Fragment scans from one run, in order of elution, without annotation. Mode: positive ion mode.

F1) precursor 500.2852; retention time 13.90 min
226.9545	8
310.3097	16
311.3101	4
362.9243	3
418.2862	4
457.3504	6
458.3471	4
460.3261	5
461.3390	13
462.3367	4
463.3567	3
496.5710	4
498.4193	4
500.2827	100

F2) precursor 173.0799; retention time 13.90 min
126.9670	8
133.0778	12
145.0801	6
147.0548	12
148.9748	7
158.0980	6
159.0980	5
160.0962	8
173.0791	100

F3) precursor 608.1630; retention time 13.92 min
150.1257	100
200.9497	41
310.3063	41
406.9655	33
474.9565	31
565.4500	31
567.4487	31
604.5751	30
605.3864	41
605.4485	36
605.4859	36
605.5830	30
606.5953	45
608.1643	100

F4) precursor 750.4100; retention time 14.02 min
120.9654	8
150.1284	22
164.0069	14
167.9751	12
589.5422	6
687.5179	7
696.3582	6
709.3768	100
710.3805	42
711.3788	71
712.3774	29
747.4641	6
747.5764	7
748.5270	12

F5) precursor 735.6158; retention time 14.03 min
124.9997	29
150.1274	72
151.1328	17
164.0048	23
173.0791	62
184.0728	23
208.1790	18
575.4711	18
592.5538	21
697.4825	21
732.5825	24
733.5706	41
733.6137	26
735.6140	100

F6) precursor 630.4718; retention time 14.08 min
150.1288	27
164.0688	8
173.0860	11
239.9606	9
313.1747	9
564.4728	12
592.4288	10
609.7252	10
612.5688	8
627.4517	8
627.5167	11
628.5001	12
628.5657	12
630.4663	100

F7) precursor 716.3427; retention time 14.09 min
150.1275	100
151.1333	26
174.0798	9
217.1027	12
351.2092	9
356.1165	15
577.5334	10
588.5406	11
647.5641	16
673.5434	9
713.6786	13
714.5850	10
714.6310	10
714.6919	10

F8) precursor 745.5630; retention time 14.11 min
127.0748	12
136.1164	14
150.1291	97
283.2104	12
316.0523	11
674.6192	18
693.3617	27
705.4578	12
709.3781	100
741.5205	12
742.6265	13
743.5430	16
743.6523	28
745.5598	66

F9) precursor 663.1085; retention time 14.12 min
150.1284	100
206.0488	16
219.0899	15
311.2941	60
403.3329	15
462.4056	14
551.3402	14
601.4767	22
624.5266	21
659.5564	20
660.6473	26
661.4338	20
661.5075	52
661.5789	14

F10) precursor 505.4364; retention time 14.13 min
196.1357	3
240.2321	4
256.2594	6
267.1928	3
284.2966	3
310.3078	4
437.3714	4
463.3537	6
464.3549	5
465.3684	5
502.3458	8
502.3804	4
503.4486	5
505.4326	100

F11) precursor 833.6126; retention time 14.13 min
125.0034	13
150.1286	37
184.0704	22
210.0933	13
218.9335	14
270.9798	14
350.2627	13
358.1733	13
424.2894	13
474.1013	16
711.6357	13
770.6279	14
830.6943	28
833.6138	100

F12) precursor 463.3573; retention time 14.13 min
135.0040	62
158.9642	23
172.1083	27
190.9686	26
193.0617	24
216.1040	25
226.9482	34
303.1555	24
393.2285	24
401.3882	29
460.3531	29
461.3365	48
461.3825	37
463.3551	100

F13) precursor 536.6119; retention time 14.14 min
150.1263	22
226.9525	16
240.2630	13
254.2849	13
268.2511	13
465.3798	13
469.3251	24
489.4333	14
496.2659	19
515.4157	14
533.3813	28
533.4747	19
534.5027	15
536.6103	100

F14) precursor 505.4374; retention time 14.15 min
93.0717	1
102.0950	1
196.1310	3
235.1052	1
256.2648	2
270.3123	1
284.2986	2
310.3091	4
311.3153	1
311.9256	1
463.3509	2
465.3607	1
503.3874	1
505.4339	100

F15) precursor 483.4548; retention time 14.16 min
169.9894	13
177.1681	16
310.3104	100
311.3132	39
430.3240	14
441.3046	18
443.3240	32
445.3441	18
462.3404	14
480.5482	38
481.2820	17
481.3573	18
481.4519	19
481.5565	18

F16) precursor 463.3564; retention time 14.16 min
120.9864	42
127.0363	39
150.1258	38
181.1531	35
182.1482	34
195.0586	40
226.9503	84
336.2846	39
421.3428	39
443.3262	37
461.2242	42
461.3389	81
461.4187	45
463.3632	100

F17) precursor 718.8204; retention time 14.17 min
91.0590	16
135.1010	26
150.1272	57
151.1305	31
184.0783	27
270.9762	27
272.2718	17
325.1344	16
578.5584	21
679.5709	22
715.6323	21
715.6894	20
716.5566	34
718.8134	100

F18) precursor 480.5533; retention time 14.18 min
116.0517	19
123.1170	16
145.1040	17
158.9637	18
206.1020	16
226.9474	20
240.2321	18
258.2800	16
310.3085	57
314.1970	18
406.2873	20
435.3841	19
441.3287	31
480.5466	100

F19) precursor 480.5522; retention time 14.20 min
135.1173	13
206.1013	14
216.9240	18
239.1845	13
242.2517	16
270.3249	12
318.0185	12
439.1366	14
440.2562	12
443.3333	19
478.3509	12
478.4436	17
478.6665	15
480.5488	100

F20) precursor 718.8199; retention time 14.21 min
150.1291	100
151.1313	16
158.9650	16
184.0777	18
258.9554	16
308.2939	26
357.1194	19
575.5469	16
586.4050	16
599.4979	16
664.3948	16
715.6124	17
716.3256	27
718.8143	93

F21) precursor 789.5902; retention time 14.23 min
116.0597	15
136.1138	23
150.1281	100
184.0738	22
206.1484	17
226.9539	22
464.5151	19
505.3353	20
679.4577	17
749.5792	17
786.6541	17
787.5927	20
787.6755	19
789.5818	100

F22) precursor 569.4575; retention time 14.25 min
136.1115	6
149.1277	6
150.1276	26
158.9661	8
226.9517	9
282.2789	8
310.3080	9
328.3178	9
362.9304	7
527.4122	6
566.5684	9
567.4342	7
567.5531	9
569.4531	100

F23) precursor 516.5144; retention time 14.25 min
107.9665	7
150.1270	100
151.1276	12
277.2231	6
315.0016	6
389.1815	6
469.3633	10
499.4070	6
513.3318	6
513.3918	9
513.5192	7
514.5065	8
514.5228	7
516.5154	39

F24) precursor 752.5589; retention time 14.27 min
136.1137	18
150.0965	12
150.1273	100
151.1313	21
619.5306	13
620.5241	16
686.6227	12
709.3815	61
710.3779	48
711.3782	15
733.5915	14
749.5761	17
750.5818	18
752.5619	38

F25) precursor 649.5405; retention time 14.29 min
150.1275	52
151.1319	12
264.2668	21
282.2788	10
309.2793	13
310.1947	10
323.2538	14
439.3370	9
646.6097	12
647.4376	15
647.4792	18
647.5280	25
647.6221	16
649.5397	100

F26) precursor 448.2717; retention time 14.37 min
121.1003	14
135.0074	22
141.0901	15
167.9923	53
214.9877	15
226.9398	17
243.9485	26
268.1172	16
407.3329	12
408.3354	14
445.3608	12
446.3386	12
446.3780	12
448.2669	100

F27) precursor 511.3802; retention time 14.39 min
135.0027	17
255.2833	15
268.2982	24
347.9718	16
469.3470	22
471.3633	42
492.4781	18
508.4853	23
508.5840	100
509.3728	15
509.3802	18
509.4984	18
509.5851	55
511.3766	74

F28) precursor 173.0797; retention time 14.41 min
130.9627	5
135.1128	6
141.0572	5
145.0794	6
146.0862	6
148.1138	8
160.0995	15
173.0788	100

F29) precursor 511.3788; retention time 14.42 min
145.0993	14
254.2807	14
256.2946	15
282.2798	21
284.2896	15
464.5148	15
469.3485	22
474.3788	14
508.3886	16
508.5824	100
509.3854	15
509.4953	27
509.5830	99
511.3785	39

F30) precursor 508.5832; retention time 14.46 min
129.9871	10
145.1037	9
217.1054	9
227.1449	9
227.1959	9
256.2717	9
282.2912	12
310.3070	10
464.3634	10
464.4349	9
471.3548	8
492.5589	8
506.4675	14
508.5791	100

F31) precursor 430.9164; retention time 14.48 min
90.9773	13
132.0784	12
133.0890	9
148.1102	8
150.1284	18
158.9627	20
167.1264	9
172.1157	10
226.9532	100
236.9945	12
294.9879	12
410.4571	8
427.2904	10
429.2344	9

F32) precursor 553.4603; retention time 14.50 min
131.0535	7
150.1263	11
203.1304	6
282.2762	7
298.3516	6
299.3500	6
349.8860	7
513.3926	8
550.4303	12
550.5551	9
550.6262	45
551.4226	7
551.6307	22
553.4551	100

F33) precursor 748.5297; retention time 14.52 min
135.0015	14
150.1288	47
172.1186	17
184.0773	21
474.9390	12
564.5383	11
589.5470	14
603.5325	16
604.5383	12
744.1544	12
744.6543	13
745.1789	12
746.5735	15
748.5222	100

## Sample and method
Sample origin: Lactobacillus fermentum
Acquired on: maXis
Sample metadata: material: biofilm extract
Dataset: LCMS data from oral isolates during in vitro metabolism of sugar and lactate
